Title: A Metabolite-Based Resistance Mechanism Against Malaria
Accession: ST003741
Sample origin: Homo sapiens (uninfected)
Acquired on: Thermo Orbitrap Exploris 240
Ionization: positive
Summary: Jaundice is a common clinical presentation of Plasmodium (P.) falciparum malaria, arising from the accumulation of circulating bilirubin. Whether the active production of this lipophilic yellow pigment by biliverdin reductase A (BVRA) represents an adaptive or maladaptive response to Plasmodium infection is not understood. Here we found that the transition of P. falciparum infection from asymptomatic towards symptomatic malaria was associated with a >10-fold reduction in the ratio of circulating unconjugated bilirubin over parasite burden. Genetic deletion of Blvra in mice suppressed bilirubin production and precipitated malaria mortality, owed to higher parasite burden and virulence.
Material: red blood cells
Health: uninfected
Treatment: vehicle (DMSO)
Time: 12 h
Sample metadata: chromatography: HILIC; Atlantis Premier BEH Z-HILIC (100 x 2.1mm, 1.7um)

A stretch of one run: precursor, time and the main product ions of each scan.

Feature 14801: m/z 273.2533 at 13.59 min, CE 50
mz: [181.090, 180.081, 125.037, 104.372, 100.473, 61.256, 59.846, 52.406, 50.668]
intensity: [924, 999, 657, 646, 744, 681, 724, 700, 723]

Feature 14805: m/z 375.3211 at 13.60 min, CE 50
mz: [367.185, 301.177, 262.466, 94.964, 79.537]
intensity: [792, 776, 809, 776, 999]

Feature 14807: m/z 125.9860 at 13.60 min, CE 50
mz: [108.045, 94.857, 84.960, 80.049, 65.974]
intensity: [999, 274, 409, 366, 325]

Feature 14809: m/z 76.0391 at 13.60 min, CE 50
mz: [76.039, 53.030]
intensity: [999, 545]

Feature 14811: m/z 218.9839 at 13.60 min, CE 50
mz: [180.895, 136.931, 74.464]
intensity: [845, 999, 840]

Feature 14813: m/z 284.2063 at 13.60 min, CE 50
mz: [189.049, 104.920, 102.016, 95.109, 67.957]
intensity: [995, 999, 736, 882, 839]

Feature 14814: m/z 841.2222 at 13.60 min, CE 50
mz: [475.040, 469.865]
intensity: [999, 977]

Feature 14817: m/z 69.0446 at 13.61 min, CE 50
mz: [69.045, 60.028, 59.865, 57.020, 55.582, 54.489, 41.735]
intensity: [999, 117, 134, 126, 123, 134, 107]

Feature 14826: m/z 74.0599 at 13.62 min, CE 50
mz: [74.060, 46.065]
intensity: [61, 999]

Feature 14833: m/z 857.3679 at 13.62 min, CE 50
mz: [549.640]
intensity: [999]

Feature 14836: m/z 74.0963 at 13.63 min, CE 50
mz: [74.096, 46.065]
intensity: [999, 101]

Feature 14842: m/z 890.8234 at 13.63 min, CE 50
mz: [840.463]
intensity: [999]

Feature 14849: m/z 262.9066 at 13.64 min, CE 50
mz: [244.808, 164.930, 142.695, 93.688, 76.866]
intensity: [468, 999, 383, 407, 420]

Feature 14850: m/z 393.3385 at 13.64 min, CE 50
mz: [322.252, 251.167, 197.028, 53.042]
intensity: [999, 280, 210, 200]

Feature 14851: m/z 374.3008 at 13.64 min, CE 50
mz: [371.629, 300.066, 251.849, 104.841, 65.632, 50.307]
intensity: [999, 746, 825, 788, 787, 819]

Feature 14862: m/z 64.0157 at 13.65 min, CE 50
mz: [60.279, 58.111, 57.044, 52.032, 51.581, 49.011, 47.818, 44.480, 43.946, 42.099]
intensity: [773, 784, 856, 999, 789, 776, 759, 789, 759, 782]

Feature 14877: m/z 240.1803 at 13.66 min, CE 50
mz: [171.932, 126.256, 76.149, 63.293, 59.419, 58.924, 50.481]
intensity: [953, 921, 839, 968, 913, 942, 999]

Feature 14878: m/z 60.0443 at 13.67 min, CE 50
mz: [60.044, 43.018, 42.034]
intensity: [999, 376, 19]

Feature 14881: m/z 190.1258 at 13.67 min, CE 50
mz: [190.124, 182.523, 168.365, 124.781, 84.295, 66.293, 48.371, 46.909, 43.180]
intensity: [999, 616, 584, 614, 647, 621, 632, 637, 698]

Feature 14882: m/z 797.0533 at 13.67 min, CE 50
mz: [651.076]
intensity: [999]

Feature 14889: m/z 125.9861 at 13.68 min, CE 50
mz: [108.044, 107.670, 58.653, 50.350, 45.771, 44.994]
intensity: [999, 324, 350, 314, 367, 341]

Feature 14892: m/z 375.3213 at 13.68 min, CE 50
mz: [256.794, 129.833, 66.895, 64.912]
intensity: [999, 676, 709, 783]

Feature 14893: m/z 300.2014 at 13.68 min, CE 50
mz: [195.809, 191.823, 94.582, 56.767, 51.622]
intensity: [834, 913, 999, 995, 986]

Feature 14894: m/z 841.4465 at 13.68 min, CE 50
mz: [844.740, 841.677]
intensity: [651, 999]

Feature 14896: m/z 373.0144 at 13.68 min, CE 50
mz: [333.251, 145.849, 142.948, 123.338, 94.648, 58.253]
intensity: [791, 799, 999, 824, 768, 766]

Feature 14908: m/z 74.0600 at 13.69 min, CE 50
mz: [74.060, 46.065]
intensity: [87, 999]

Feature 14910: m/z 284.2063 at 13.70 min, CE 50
mz: [175.476, 128.443, 71.185, 58.501, 55.369, 51.940, 50.940]
intensity: [930, 828, 901, 932, 874, 999, 858]

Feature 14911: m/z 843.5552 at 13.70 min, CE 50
mz: [798.847, 787.654, 739.369, 654.003, 593.615, 588.151, 582.232, 569.266, 459.002, 407.070]
intensity: [900, 999, 880, 804, 918, 926, 796, 781, 814, 739]

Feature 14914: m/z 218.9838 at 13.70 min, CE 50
mz: [212.732, 136.931, 135.286, 101.169, 96.958, 84.130]
intensity: [999, 997, 819, 802, 883, 720]

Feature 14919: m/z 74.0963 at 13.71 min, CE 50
mz: [74.096, 46.065]
intensity: [999, 105]

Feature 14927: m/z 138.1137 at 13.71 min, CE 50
mz: [121.088, 74.078, 48.035]
intensity: [251, 999, 47]

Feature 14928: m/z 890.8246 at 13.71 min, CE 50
mz: [595.368, 403.433]
intensity: [872, 999]

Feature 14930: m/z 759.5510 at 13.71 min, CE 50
mz: [656.369, 567.119, 549.103, 495.020, 463.087, 450.775, 437.072, 414.627, 405.043, 400.987]
intensity: [983, 762, 786, 798, 764, 999, 890, 807, 756, 757]

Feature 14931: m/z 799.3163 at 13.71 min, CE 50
mz: [129.103, 110.071, 86.096, 84.081]
intensity: [325, 999, 588, 624]

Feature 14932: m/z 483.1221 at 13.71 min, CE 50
mz: [293.982, 173.941, 125.380, 104.128]
intensity: [999, 959, 907, 949]

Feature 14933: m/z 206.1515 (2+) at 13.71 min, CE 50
mz: [397.048, 101.069, 72.174, 58.268, 58.065, 50.120]
intensity: [941, 910, 908, 999, 886, 913]

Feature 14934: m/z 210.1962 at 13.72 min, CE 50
mz: [207.050, 151.038, 83.263, 64.878, 58.971, 50.133]
intensity: [938, 999, 821, 852, 761, 893]

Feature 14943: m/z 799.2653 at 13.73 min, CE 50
mz: [569.135, 540.524, 537.323, 483.185, 336.159, 333.718, 110.071, 86.096]
intensity: [302, 392, 305, 289, 419, 309, 999, 620]

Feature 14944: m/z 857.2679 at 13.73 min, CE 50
mz: [809.628]
intensity: [999]

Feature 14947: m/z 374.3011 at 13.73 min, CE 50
mz: [158.750, 158.297, 95.382, 86.494, 68.511, 66.439]
intensity: [916, 999, 724, 857, 828, 751]

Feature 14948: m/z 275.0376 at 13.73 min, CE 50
mz: [209.882, 159.246, 142.948, 85.429]
intensity: [741, 794, 999, 764]

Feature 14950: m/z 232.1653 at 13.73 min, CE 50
mz: [153.108, 94.995, 72.081, 52.906]
intensity: [437, 452, 999, 434]

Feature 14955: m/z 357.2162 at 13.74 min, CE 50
mz: [352.133, 342.038, 225.127, 168.069, 138.885, 58.065]
intensity: [73, 72, 999, 321, 65, 438]

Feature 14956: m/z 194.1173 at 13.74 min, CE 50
mz: [194.117, 135.044, 107.049, 58.065]
intensity: [463, 999, 172, 286]

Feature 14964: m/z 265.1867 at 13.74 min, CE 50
mz: [228.426, 222.552, 87.609]
intensity: [999, 664, 745]

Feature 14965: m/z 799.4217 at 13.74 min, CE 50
mz: [788.308, 277.113, 160.883, 129.103, 110.071, 86.097, 84.080]
intensity: [346, 313, 312, 428, 999, 676, 450]

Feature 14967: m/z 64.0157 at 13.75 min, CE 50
mz: [61.464, 51.092, 47.549, 45.712, 44.824, 43.111, 41.954]
intensity: [903, 845, 971, 904, 782, 763, 999]

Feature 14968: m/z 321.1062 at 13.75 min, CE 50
mz: [211.910, 205.062, 177.841, 163.020, 156.969, 145.027, 130.107, 95.978, 50.982]
intensity: [306, 350, 371, 353, 324, 999, 397, 344, 352]

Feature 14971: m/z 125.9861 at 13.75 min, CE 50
mz: [108.044, 99.944, 84.960, 72.058, 65.975]
intensity: [999, 206, 322, 228, 259]

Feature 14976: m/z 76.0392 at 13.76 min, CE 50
mz: [76.039, 56.073, 54.019, 45.395]
intensity: [999, 347, 340, 349]

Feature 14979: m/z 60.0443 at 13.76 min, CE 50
mz: [60.044, 43.018, 42.034]
intensity: [999, 353, 13]

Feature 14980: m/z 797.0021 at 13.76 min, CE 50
mz: [697.646, 680.583, 129.102, 110.072, 86.097, 84.081]
intensity: [448, 452, 645, 999, 504, 720]

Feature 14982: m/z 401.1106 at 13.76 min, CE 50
mz: [318.221, 315.754, 251.994, 160.833, 136.931, 70.065]
intensity: [579, 552, 999, 508, 986, 828]

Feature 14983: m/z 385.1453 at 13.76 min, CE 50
mz: [239.250, 216.723, 153.272, 106.191, 88.376, 75.846, 70.783, 66.576, 64.449, 58.697]
intensity: [964, 813, 868, 790, 852, 944, 831, 999, 928, 865]

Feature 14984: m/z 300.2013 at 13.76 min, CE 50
mz: [205.245, 156.417, 103.100, 86.480, 86.345, 83.381, 71.970, 65.359, 54.129]
intensity: [952, 999, 899, 850, 873, 894, 889, 927, 784]

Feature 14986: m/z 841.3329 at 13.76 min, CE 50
mz: [209.103, 129.103, 120.081, 110.071]
intensity: [140, 367, 214, 999]

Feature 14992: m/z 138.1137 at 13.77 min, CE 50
mz: [132.045, 111.092, 98.097, 92.111, 70.065, 53.026]
intensity: [286, 396, 543, 999, 397, 258]

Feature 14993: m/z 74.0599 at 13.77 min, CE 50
mz: [74.060, 46.065]
intensity: [73, 999]

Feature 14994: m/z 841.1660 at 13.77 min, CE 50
mz: [461.007, 129.103, 120.081, 110.071]
intensity: [129, 210, 268, 999]

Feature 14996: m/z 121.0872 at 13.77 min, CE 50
mz: [121.087, 90.990, 86.204, 74.078, 56.113]
intensity: [268, 64, 54, 999, 54]

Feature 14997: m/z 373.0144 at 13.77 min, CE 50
mz: [246.560, 162.247, 142.948, 132.025, 131.094, 122.250, 112.422, 99.307, 76.299, 53.783]
intensity: [622, 748, 999, 602, 602, 728, 664, 776, 724, 649]

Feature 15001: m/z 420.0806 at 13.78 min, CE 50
mz: [401.281, 322.116, 212.241, 51.054]
intensity: [844, 831, 834, 999]

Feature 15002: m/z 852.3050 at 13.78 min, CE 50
mz: [778.797, 318.800, 222.062, 163.170, 110.071]
intensity: [479, 464, 406, 452, 999]

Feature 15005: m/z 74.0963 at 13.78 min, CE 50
mz: [74.096, 46.065]
intensity: [999, 100]

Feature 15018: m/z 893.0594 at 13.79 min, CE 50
mz: [272.633, 228.426, 202.176, 130.496, 129.103, 114.538, 110.071]
intensity: [229, 304, 218, 207, 451, 212, 999]

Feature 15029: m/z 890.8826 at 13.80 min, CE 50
mz: [591.640, 490.373, 443.980]
intensity: [955, 999, 795]

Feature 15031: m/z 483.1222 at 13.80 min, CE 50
mz: [479.634, 436.545, 273.234, 233.574, 228.431, 216.649, 139.118, 60.923, 54.787]
intensity: [843, 959, 942, 999, 936, 915, 978, 880, 904]

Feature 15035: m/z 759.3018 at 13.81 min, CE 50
mz: [705.886, 498.008, 336.888, 129.102, 110.071]
intensity: [386, 378, 382, 386, 999]

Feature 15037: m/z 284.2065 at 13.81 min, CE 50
mz: [162.693, 138.140, 104.416, 90.697, 70.649, 69.985, 65.570, 63.470]
intensity: [912, 910, 886, 939, 894, 999, 875, 959]

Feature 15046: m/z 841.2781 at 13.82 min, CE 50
mz: [800.855]
intensity: [999]

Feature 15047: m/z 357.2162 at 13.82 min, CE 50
mz: [154.136, 94.258, 57.497]
intensity: [939, 999, 872]

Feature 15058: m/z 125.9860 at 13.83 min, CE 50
mz: [108.045, 84.960, 75.086, 60.900, 41.069]
intensity: [999, 561, 258, 250, 289]

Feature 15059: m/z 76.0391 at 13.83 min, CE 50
mz: [76.039, 66.327, 60.330]
intensity: [999, 816, 888]

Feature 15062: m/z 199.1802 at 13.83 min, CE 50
mz: [74.097]
intensity: [999]

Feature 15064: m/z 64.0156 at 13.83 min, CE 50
mz: [57.977, 50.796]
intensity: [999, 992]

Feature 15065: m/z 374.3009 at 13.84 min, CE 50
mz: [362.934, 270.956, 216.588, 151.299, 112.636, 95.327, 82.561]
intensity: [963, 842, 999, 927, 888, 916, 993]

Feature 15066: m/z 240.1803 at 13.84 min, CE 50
mz: [191.366, 116.982, 111.661]
intensity: [961, 991, 999]

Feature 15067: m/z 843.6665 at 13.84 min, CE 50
mz: [1052.913, 854.854]
intensity: [999, 863]

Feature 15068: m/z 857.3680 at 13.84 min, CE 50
mz: [802.209]
intensity: [999]

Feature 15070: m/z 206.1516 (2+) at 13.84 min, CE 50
mz: [125.300, 120.636, 96.439, 90.232, 81.370, 71.012, 63.200, 59.423, 52.953]
intensity: [999, 703, 899, 750, 638, 716, 762, 659, 732]

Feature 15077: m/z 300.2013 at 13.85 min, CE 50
mz: [161.716, 104.229, 93.212, 77.905, 75.044, 53.552]
intensity: [807, 999, 712, 756, 796, 754]

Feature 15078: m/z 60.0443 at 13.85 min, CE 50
mz: [60.044, 43.018, 42.034]
intensity: [999, 341, 19]

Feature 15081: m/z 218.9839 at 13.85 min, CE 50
mz: [114.968, 90.612, 82.225, 67.545]
intensity: [920, 847, 911, 999]

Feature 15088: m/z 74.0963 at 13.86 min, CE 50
mz: [74.096, 46.065]
intensity: [999, 104]

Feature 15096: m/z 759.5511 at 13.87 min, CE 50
mz: [292.764, 251.201, 131.841, 120.081, 110.072, 86.097, 84.081]
intensity: [360, 357, 353, 395, 863, 441, 999]

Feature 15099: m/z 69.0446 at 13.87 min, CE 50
mz: [69.045, 54.380, 46.739]
intensity: [999, 99, 92]

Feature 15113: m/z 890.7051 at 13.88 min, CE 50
mz: [866.338, 838.149, 670.908, 616.193, 598.542, 524.256, 423.449, 412.243, 407.237, 400.375]
intensity: [832, 877, 828, 875, 861, 848, 867, 818, 999, 889]

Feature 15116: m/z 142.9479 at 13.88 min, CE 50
mz: [127.145, 112.982, 100.112, 72.081]
intensity: [429, 377, 999, 703]

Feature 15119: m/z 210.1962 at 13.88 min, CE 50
mz: [168.213, 158.067, 145.177, 93.996, 55.035]
intensity: [845, 983, 999, 873, 914]

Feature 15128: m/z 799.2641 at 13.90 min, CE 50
mz: [652.381, 527.327]
intensity: [999, 836]

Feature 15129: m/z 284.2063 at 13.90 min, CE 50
mz: [229.271, 228.414, 158.879, 100.299, 90.599, 75.822, 74.935, 66.655, 54.128, 52.505]
intensity: [991, 977, 883, 887, 790, 841, 946, 866, 912, 999]

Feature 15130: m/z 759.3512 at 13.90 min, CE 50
mz: [756.966, 670.025, 604.217, 592.653, 547.783, 537.200, 502.307, 498.011, 478.466, 413.500]
intensity: [973, 966, 895, 845, 898, 956, 902, 848, 848, 999]

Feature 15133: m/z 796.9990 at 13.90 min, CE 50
mz: [3566.864, 3553.195, 3521.174, 831.067]
intensity: [999, 880, 940, 698]

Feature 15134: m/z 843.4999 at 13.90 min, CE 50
mz: [491.960]
intensity: [999]

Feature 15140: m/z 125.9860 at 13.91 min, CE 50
mz: [108.045, 84.960, 55.916]
intensity: [999, 426, 287]

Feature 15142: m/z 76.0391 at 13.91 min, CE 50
mz: [76.039, 59.174]
intensity: [999, 460]

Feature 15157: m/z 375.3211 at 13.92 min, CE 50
mz: [193.139, 147.981, 84.384]
intensity: [920, 999, 970]

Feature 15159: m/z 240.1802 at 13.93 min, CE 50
mz: [191.895, 86.039, 53.837]
intensity: [960, 892, 999]

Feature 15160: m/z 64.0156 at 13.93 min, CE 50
mz: [61.849, 57.630, 57.078, 52.345, 51.532, 49.255, 45.016, 44.854, 43.162, 42.697]
intensity: [999, 892, 887, 952, 899, 913, 998, 967, 929, 899]

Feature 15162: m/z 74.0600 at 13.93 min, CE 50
mz: [74.060, 46.065]
intensity: [80, 999]
